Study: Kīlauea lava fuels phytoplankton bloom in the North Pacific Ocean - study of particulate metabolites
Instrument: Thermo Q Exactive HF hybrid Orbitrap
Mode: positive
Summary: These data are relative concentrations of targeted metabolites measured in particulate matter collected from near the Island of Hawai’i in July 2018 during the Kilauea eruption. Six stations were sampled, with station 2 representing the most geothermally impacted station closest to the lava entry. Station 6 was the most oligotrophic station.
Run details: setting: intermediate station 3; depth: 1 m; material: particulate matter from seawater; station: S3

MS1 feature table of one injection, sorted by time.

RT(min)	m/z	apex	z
6.36	156.9907	2.4e5	-
6.36	102.0278	7.1e4	-
6.36	152.1435	4.9e4	-
6.36	173.9598	3.8e4	-
6.37	94.5462	1.9e5	-
6.37	135.1170	4.2e4	-
6.38	198.1490	3.7e5	1
6.38	188.5635	2.2e5	-
6.38	111.5221	6.1e4	-
6.38	170.1540	5.8e4	-
6.38	261.2174	4.2e4	-
6.38	216.1596	2.3e5	1
6.38	201.1500	1.5e5	-
6.38	386.1965	5.2e4	-
6.38	238.1415	4.2e4	-
6.39	296.1413	9.1e4	-
6.39	169.0171	5.1e4	-
6.39	161.0057	4.2e4	-
6.39	197.0201	4.0e4	-
6.40	107.0859	3.9e4	-
6.40	276.9335	3.7e4	-
6.40	99.0141	3.7e4	-
6.40	166.9909	6.2e4	-
6.41	470.9429	1.1e5	-
6.41	90.0089	3.5e4	-
6.42	157.0860	3.7e4	-
6.43	102.0275	6.8e4	-
6.43	214.9863	4.4e4	-
6.44	99.0141	3.9e4	-
6.44	496.1811	3.7e4	-
6.44	111.0206	5.7e5	-
6.44	156.9907	2.4e5	-
6.44	304.2484	3.8e4	-
6.45	317.1498	5.4e4	-
6.45	500.3070	4.2e4	-
6.46	140.9513	3.7e4	-
6.46	94.5462	2.1e5	-
6.46	157.0859	4.1e4	-
6.46	625.0046	4.1e4	-
6.46	181.0902	3.8e4	-
6.47	188.5635	1.8e5	-
6.47	156.9907	2.4e5	-
6.48	197.0200	3.7e4	-
6.49	201.1306	1.0e5	-
6.50	218.1572	2.7e5	-
6.50	290.9637	4.8e4	-
6.50	405.8072	4.2e4	-
6.51	141.9835	5.7e4	-
6.51	440.3122	2.3e5	1
6.51	361.1396	4.8e4	-
6.52	111.0206	5.6e5	-
6.52	111.5222	4.6e4	-
6.52	222.5933	5.9e4	-
6.52	240.1391	5.2e4	-
6.53	222.5917	5.4e4	-
6.55	202.1802	4.4e4	-
6.55	188.5634	1.9e5	-
6.56	162.9982	3.7e4	-
6.57	111.0206	5.8e5	-
6.57	99.0141	4.8e4	-
6.58	382.2437	1.1e5	-
6.58	119.0857	3.7e4	-
6.58	387.1990	9.4e4	-
6.58	365.2171	3.8e4	-
6.59	111.5221	6.7e4	-
6.59	544.3333	5.1e4	-
6.59	214.9862	4.2e4	-
6.60	156.9907	2.2e5	-
6.60	209.2013	4.6e4	-
6.61	183.9886	9.1e4	-
6.61	152.9950	3.5e5	-
6.62	197.0201	3.8e4	-
6.62	155.9874	5.1e4	-
6.63	155.9936	2.6e5	-
6.64	167.9986	1.9e5	-
6.64	112.5198	3.6e4	-
6.64	156.9907	2.4e5	-
6.64	265.1233	6.6e4	-
6.64	197.0202	4.6e4	-
6.65	102.0409	9.1e4	-
6.65	139.0288	3.6e4	-
6.66	102.0276	9.0e4	-
6.66	181.1020	3.7e4	-
6.66	119.0857	3.6e4	-
6.66	112.0183	2.8e5	-
6.66	99.0142	4.8e4	-
6.66	101.7688	3.6e4	-
6.67	113.0171	4.5e4	-
6.67	303.8838	3.5e4	-
6.68	280.1579	1.5e5	-
6.68	125.0455	3.8e4	-
6.69	343.2117	3.9e5	1
6.69	342.2055	5.5e4	-
6.69	200.1646	4.5e4	-
6.70	340.2597	2.4e5	2
6.70	679.5122	1.2e5	1
6.70	185.1173	4.5e4	-
6.70	111.0206	5.4e5	-
6.70	156.9907	2.5e5	-
6.70	102.0425	5.0e4	-
